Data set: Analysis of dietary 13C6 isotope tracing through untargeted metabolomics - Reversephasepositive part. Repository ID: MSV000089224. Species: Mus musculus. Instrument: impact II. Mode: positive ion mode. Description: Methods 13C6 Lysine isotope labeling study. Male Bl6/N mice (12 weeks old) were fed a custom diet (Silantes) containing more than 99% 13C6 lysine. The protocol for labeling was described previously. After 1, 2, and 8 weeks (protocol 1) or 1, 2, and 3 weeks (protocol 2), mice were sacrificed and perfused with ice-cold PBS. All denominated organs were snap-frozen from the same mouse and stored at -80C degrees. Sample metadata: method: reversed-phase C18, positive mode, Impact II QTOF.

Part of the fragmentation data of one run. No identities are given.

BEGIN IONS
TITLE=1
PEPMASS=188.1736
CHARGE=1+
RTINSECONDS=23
44.0532 3
55.9375 3
56.0519 8
58.0683 4
60.0837 13
67.0577 3
72.0472 4
72.0837 55
84.0834 100
85.0865 5
100.0782 75
114.0932 8
117.1036 3
122.9261 29
130.0872 61
131.0905 4
144.1389 7
171.1487 16
188.1771 7
END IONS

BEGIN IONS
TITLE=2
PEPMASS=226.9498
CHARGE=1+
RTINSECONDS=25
55.9364 4
72.9396 4
90.9792 100
98.9205 4
158.9656 13
169.9875 14
180.9035 10
END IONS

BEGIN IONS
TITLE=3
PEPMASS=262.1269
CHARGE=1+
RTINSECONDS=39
60.0834 8
81.0473 12
85.0310 64
101.0252 4
103.0411 8
112.8986 3
113.0315 3
118.0884 4
122.0729 100
127.0516 8
142.9492 23
144.0484 25
144.1032 6
185.0452 4
203.0147 6
203.0529 20
262.1252 69
END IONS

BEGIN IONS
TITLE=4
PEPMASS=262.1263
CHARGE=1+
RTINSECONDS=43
55.0207 5
57.0358 5
58.0680 4
60.0840 14
73.0309 8
81.0474 14
84.0835 6
85.0311 90
86.0343 3
101.0253 7
103.0411 14
113.0316 3
114.0686 6
118.0886 34
122.0731 99
127.0512 6
142.9499 22
144.0489 26
144.1031 9
146.0935 16
185.0449 3
202.1178 4
203.0148 7
203.0529 18
205.0688 6
212.9727 4
262.1256 100
END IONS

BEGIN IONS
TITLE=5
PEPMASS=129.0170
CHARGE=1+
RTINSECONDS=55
44.0527 8
56.0521 12
68.9998 15
81.0473 7
83.0629 9
84.0471 6
84.0832 100
85.0869 6
86.0622 8
86.0989 11
90.0576 22
112.1146 5
126.0571 4
END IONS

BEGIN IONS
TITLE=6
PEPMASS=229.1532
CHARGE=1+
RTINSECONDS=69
58.0681 7
60.0844 2
61.0423 2
68.0524 4
70.0319 2
70.0680 42
82.0683 1
83.0227 2
84.0847 3
88.0416 2
96.0833 7
97.0881 2
112.0511 1
114.0675 4
116.0728 6
118.0873 1
124.0782 2
127.0878 1
132.0667 2
142.0872 20
143.0924 2
170.0789 3
171.0284 2
171.0721 2
173.0918 2
188.1018 2
229.1530 100
END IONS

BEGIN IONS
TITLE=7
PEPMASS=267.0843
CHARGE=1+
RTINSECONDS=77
61.0431 5
67.0572 6
73.0680 4
84.0844 11
92.0282 4
96.0473 4
110.0378 4
119.0364 10
122.0738 10
130.0883 7
136.0630 100
137.0471 20
137.0640 9
145.0486 5
152.0565 4
163.0360 3
END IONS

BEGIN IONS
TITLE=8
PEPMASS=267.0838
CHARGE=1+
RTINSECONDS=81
56.0526 7
67.0566 5
84.0827 4
85.0299 3
87.0472 3
91.0561 4
96.0469 7
110.0635 4
119.0360 16
122.0733 4
126.0940 3
130.0878 8
135.0312 4
136.0632 100
137.0479 34
137.0659 7
145.0461 3
153.0399 3
165.0553 3
177.0532 10
179.0712 3
END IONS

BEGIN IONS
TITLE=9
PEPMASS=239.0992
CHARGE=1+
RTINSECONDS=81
58.0680 49
58.9981 16
61.0426 20
70.0686 24
71.0151 23
76.0239 22
77.0068 24
84.0837 39
86.0086 28
86.0996 18
105.0032 19
119.0182 90
122.0283 66
123.0269 19
125.0173 25
126.0232 23
130.0495 14
132.0121 100
136.0781 24
146.0625 28
147.0668 19
178.0732 33
192.0327 25
194.0685 14
220.0816 38
221.0439 14
END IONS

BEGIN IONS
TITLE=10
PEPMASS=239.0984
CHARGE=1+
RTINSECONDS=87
49.0131 9
58.0687 28
58.9981 16
61.0420 13
71.0155 23
74.9927 21
76.0238 42
77.0075 26
84.0837 24
86.0096 20
86.0990 14
87.0466 11
88.0417 19
98.0989 14
105.0031 17
119.0178 59
122.0283 52
125.0181 15
132.0123 100
136.0781 10
146.0609 21
174.0237 12
178.0715 13
192.0313 12
192.0878 12
220.0830 11
239.0993 28
END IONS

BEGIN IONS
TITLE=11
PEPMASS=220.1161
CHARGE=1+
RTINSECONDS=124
61.0430 3
69.0722 3
70.0316 4
72.0471 20
85.0672 14
86.0996 3
87.0833 3
90.0573 100
91.0246 3
95.0518 9
98.0259 15
103.0784 15
112.0777 4
113.0616 5
116.0366 16
117.0391 8
124.0778 11
130.0506 4
142.0872 8
158.0815 4
160.0969 4
163.0420 9
166.0866 5
184.0958 24
202.1063 35
220.1157 17
END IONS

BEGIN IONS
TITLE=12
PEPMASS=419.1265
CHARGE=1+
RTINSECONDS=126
61.0426 32
123.0450 16
124.0491 6
137.0606 22
147.0450 10
149.0607 13
163.0766 12
165.0553 54
183.0650 100
184.0656 5
191.0713 5
207.0637 5
209.0795 15
227.0924 21
359.0938 7
END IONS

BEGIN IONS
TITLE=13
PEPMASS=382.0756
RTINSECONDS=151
132.0450 7
136.0628 7
160.0402 19
178.0490 15
188.0557 5
199.0199 27
200.0224 5
205.0459 100
206.0443 52
252.0708 19
382.0735 16
END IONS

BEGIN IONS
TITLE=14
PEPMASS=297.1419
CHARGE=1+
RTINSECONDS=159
67.0573 7
84.0840 5
86.0997 4
110.0993 4
126.0558 18
127.0594 4
164.0726 5
192.1003 7
210.1106 7
211.1161 4
252.1207 4
255.1292 5
297.1386 100
END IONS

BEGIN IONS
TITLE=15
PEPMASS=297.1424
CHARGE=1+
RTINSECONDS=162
67.0563 2
84.0838 6
85.0882 1
110.0630 1
123.1193 1
126.0562 14
126.0923 3
127.0603 2
130.0869 2
137.0612 1
138.0570 3
152.0706 2
164.0720 4
165.0751 1
172.0958 1
192.1015 12
193.1052 3
194.1164 1
210.1110 4
253.1487 1
255.1302 4
279.1278 1
297.1393 100
END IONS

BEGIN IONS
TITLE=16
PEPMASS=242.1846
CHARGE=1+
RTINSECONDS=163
55.0578 8
69.0730 12
84.0841 17
86.0990 15
91.0563 23
116.0528 7
119.0510 26
123.0464 8
137.0602 11
138.0924 17
141.1040 6
141.9596 8
144.0453 9
147.0446 5
159.9695 5
162.0553 14
165.0550 100
197.1652 6
225.1571 30
226.1619 5
242.1833 20
END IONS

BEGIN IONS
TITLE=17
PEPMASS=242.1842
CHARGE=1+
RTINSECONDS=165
67.0578 3
86.0981 4
91.0564 15
119.0509 26
123.0449 6
137.0605 5
138.0930 4
141.1030 5
141.9613 5
147.0434 4
162.0540 6
163.0410 7
165.0551 100
197.1643 3
225.1577 19
226.1587 3
242.1836 9
END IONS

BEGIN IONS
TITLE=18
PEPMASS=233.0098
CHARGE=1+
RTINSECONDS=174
63.0265 4
67.0581 5
71.0522 4
76.0411 5
77.0413 34
79.0569 16
80.0532 8
81.0739 5
85.0304 8
86.0991 11
91.0563 6
93.0731 5
95.0521 7
97.0679 6
99.0471 5
107.0511 100
108.0549 12
111.0468 6
115.0777 10
126.0934 4
129.0563 5
135.0451 14
136.0407 15
137.0568 5
151.0766 15
155.0710 9
172.0979 7
179.0683 7
187.0056 39
215.9949 14
END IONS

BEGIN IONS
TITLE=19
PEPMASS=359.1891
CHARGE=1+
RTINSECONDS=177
68.0530 7
86.0619 31
86.0991 15
91.0566 5
116.0737 4
119.0520 8
137.0606 7
143.1187 5
144.1229 5
147.0446 13
165.0550 6
171.1123 9
189.0545 9
189.0869 100
190.0906 20
235.9746 7
236.9819 4
253.9872 5
277.0003 11
END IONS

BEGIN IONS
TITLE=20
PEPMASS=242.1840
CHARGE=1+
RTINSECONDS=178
84.0830 11
85.0429 6
86.0986 7
91.0570 12
113.0366 4
113.1092 5
119.0512 11
129.1024 3
137.0598 5
138.0930 4
141.1035 11
163.0397 3
165.0549 100
169.0985 3
197.1636 11
225.1580 76
226.1611 8
242.1833 31
END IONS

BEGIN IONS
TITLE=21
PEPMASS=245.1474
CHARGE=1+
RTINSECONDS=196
56.0526 4
84.0833 100
85.0869 6
86.0986 4
129.1042 9
130.0877 5
132.1044 3
140.1081 93
141.1104 5
157.1339 4
165.0555 20
189.1227 10
203.1387 9
END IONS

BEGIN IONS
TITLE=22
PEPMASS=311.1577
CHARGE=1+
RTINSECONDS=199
56.0527 1
60.0482 1
67.0571 5
69.0730 1
74.0271 1
84.0833 20
85.0680 1
85.0867 1
86.0993 1
95.0508 1
96.0466 2
110.0628 1
110.0981 1
120.0458 4
125.0486 19
126.0518 1
126.0935 2
128.1084 1
130.0498 1
130.0878 3
132.0463 3
138.0559 2
140.0714 13
141.0730 1
150.0544 1
152.0703 2
154.0847 1
166.0854 1
172.0961 1
223.1403 1
224.1251 1
267.1650 1
269.1452 2
270.1453 1
293.1441 1
311.1544 100
END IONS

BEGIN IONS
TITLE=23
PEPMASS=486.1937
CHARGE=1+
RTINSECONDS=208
60.0832 7
73.0322 3
85.0309 100
86.0346 4
101.0261 4
107.0508 5
113.0254 7
121.0671 19
141.0203 6
144.1027 5
149.0605 34
150.0644 5
160.0980 4
190.0498 4
251.0892 8
303.1316 7
305.0702 7
310.1594 55
311.1619 11
END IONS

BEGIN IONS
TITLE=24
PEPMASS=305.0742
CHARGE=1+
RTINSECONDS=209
89.0413 6
116.0512 77
117.0561 8
128.0513 14
142.0661 7
144.0453 15
145.0530 33
146.0590 5
152.0504 3
160.0761 10
169.0751 4
170.0605 10
172.0395 47
173.0431 5
173.0720 4
187.0864 9
189.0657 7
190.0495 29
199.0488 7
201.0646 3
215.0795 9
241.0581 5
287.0602 5
305.0721 100
END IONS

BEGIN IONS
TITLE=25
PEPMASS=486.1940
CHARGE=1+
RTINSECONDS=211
85.0311 10
105.0357 3
116.0515 10
144.0457 20
145.0507 3
149.0602 3
172.0394 44
173.0433 7
187.0873 7
189.0643 3
190.0497 14
215.0799 9
305.0717 100
306.0751 20
307.0775 3
310.1610 4
END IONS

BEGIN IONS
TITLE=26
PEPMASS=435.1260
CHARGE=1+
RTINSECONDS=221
70.0677 15
76.0421 9
84.0830 5
86.0969 5
105.0355 64
107.0513 41
108.0543 6
122.0381 5
127.0415 11
135.0428 6
137.0611 100
138.0653 14
149.0246 7
179.0352 5
179.0700 43
180.0640 32
195.0801 9
223.0719 14
239.0686 27
241.0819 12
251.0654 5
254.0992 58
255.1026 9
257.0772 13
265.0824 6
269.0789 13
287.0869 12
293.0713 8
297.0723 28
321.0708 9
323.0842 8
353.0948 8
371.1054 12
389.1136 31
390.1143 6
417.1068 9
END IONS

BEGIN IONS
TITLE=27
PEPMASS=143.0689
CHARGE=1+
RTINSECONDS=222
55.0572 11
67.0570 3
69.0727 100
70.0757 4
73.0673 19
79.0565 7
81.0363 6
97.0672 5
END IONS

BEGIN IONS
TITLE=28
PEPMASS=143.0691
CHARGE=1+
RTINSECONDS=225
55.0571 11
56.9676 3
67.0579 6
69.0728 100
70.0762 4
73.0680 23
79.0567 13
81.0361 5
97.0672 7
END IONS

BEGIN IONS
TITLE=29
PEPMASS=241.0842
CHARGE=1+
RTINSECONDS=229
53.0425 4
77.0410 37
79.0572 6
86.0984 9
91.0566 6
103.0565 4
105.0355 100
105.0721 4
106.0387 8
107.0504 16
117.0723 5
128.0627 3
135.0807 3
162.0551 4
165.0920 8
180.0649 15
181.0879 3
197.1282 4
225.1239 3
END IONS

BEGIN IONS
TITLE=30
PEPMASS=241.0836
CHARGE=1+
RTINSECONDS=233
55.0211 3
65.0410 4
67.0579 5
76.0427 4
77.0413 42
78.0455 7
79.0573 9
81.0350 4
81.0721 5
86.0969 5
91.0568 7
95.0515 12
105.0355 100
106.0396 6
107.0515 58
108.0542 3
115.0554 4
116.0714 6
119.0881 7
123.0457 3
131.0509 4
137.0971 6
139.1128 4
147.0814 3
159.0816 3
161.0968 3
162.0564 9
163.0752 4
165.0916 8
177.0905 3
180.0660 17
181.0719 4
183.1019 4
241.0830 3
END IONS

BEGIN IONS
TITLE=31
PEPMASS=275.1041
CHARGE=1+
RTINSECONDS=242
56.0526 10
61.0136 15
70.0680 50
77.0409 4
79.0565 3
91.0568 9
93.0723 5
104.0552 19
105.0722 4
107.0515 4
107.0874 4
116.0725 100
117.0743 6
133.0656 3
135.0810 4
137.0613 3
144.0440 4
162.0230 3
163.0763 7
177.0547 4
179.0699 4
181.0862 8
210.1124 4
227.1006 4
END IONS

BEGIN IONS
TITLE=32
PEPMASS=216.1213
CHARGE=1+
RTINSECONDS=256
53.0415 5
55.0574 24
57.0364 4
67.0570 20
76.0421 36
77.0412 5
79.0572 12
81.0726 68
91.0568 3
93.0722 4
95.0878 65
96.0919 5
99.0827 100
100.0864 7
123.0826 10
141.0927 7
152.1076 9
198.1115 4
216.1219 11
END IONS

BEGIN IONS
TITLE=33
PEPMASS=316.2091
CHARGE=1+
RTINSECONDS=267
60.0835 5
71.0879 3
77.0408 2
79.0568 10
81.0724 62
82.0756 5
85.0300 4
93.0723 2
99.0829 46
100.0854 3
109.1036 3
144.1026 2
149.0595 2
155.1066 4
257.1355 12
316.2066 100
END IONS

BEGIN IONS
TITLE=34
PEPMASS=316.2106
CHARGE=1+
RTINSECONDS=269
53.0421 3
58.0677 3
60.0828 2
65.0416 3
67.0581 3
71.0890 5
79.0569 9
81.0726 67
82.0755 6
85.0311 5
93.0715 3
99.0829 57
109.9847 3
117.0727 4
123.0439 4
125.0981 3
133.0667 3
147.0562 2
149.0611 4
155.1069 5
159.0645 3
173.1188 3
181.0987 2
205.1253 3
257.1367 6
272.1399 2
316.2065 100
END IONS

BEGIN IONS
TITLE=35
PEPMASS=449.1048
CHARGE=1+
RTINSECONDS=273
95.0514 8
107.0511 11
123.0459 34
151.0403 8
153.0179 9
165.0546 6
179.0340 13
215.0694 4
227.0695 9
230.0766 6
241.1021 8
255.0623 7
271.0567 56
272.0598 17
273.0718 100
274.0758 14
447.0823 6
END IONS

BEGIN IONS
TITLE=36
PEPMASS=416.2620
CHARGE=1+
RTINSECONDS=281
71.0886 5
85.0309 6
103.0561 21
104.0596 5
109.0673 8
131.0507 100
132.0538 25
133.0568 6
206.0795 21
207.0837 6
208.0863 4
212.0906 6
END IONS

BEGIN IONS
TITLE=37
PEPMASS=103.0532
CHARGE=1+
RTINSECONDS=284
50.0180 33
51.0262 44
62.0174 4
77.0414 100
78.0447 4
95.0519 10
103.0564 57
END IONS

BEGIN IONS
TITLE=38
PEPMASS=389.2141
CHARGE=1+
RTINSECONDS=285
55.0572 4
69.0729 8
81.0727 4
83.0884 3
91.0565 3
93.0723 8
95.0879 18
97.1031 4
99.0827 7
105.0726 4
107.0877 21
121.1030 27
125.0987 4
131.0505 4
135.1189 5
137.1343 5
177.1637 100
178.1674 13
195.1735 21
196.1776 3
213.1841 18
END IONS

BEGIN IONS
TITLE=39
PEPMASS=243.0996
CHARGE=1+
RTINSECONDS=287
55.0211 4
67.0577 4
77.0412 10
79.0569 9
81.0724 3
83.0512 6
95.0516 4
103.0560 6
105.0723 18
107.0513 53
108.0544 5
123.0456 99
124.0491 8
133.0661 100
133.1027 4
134.0693 5
137.0613 4
139.1129 12
149.0609 8
167.1067 15
170.0601 3
END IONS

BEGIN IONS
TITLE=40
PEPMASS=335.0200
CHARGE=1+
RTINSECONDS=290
91.0568 9
137.0250 14
153.0712 6
181.0654 10
199.0745 15
227.0694 8
237.0517 3
255.0622 100
256.0655 18
335.0150 18
END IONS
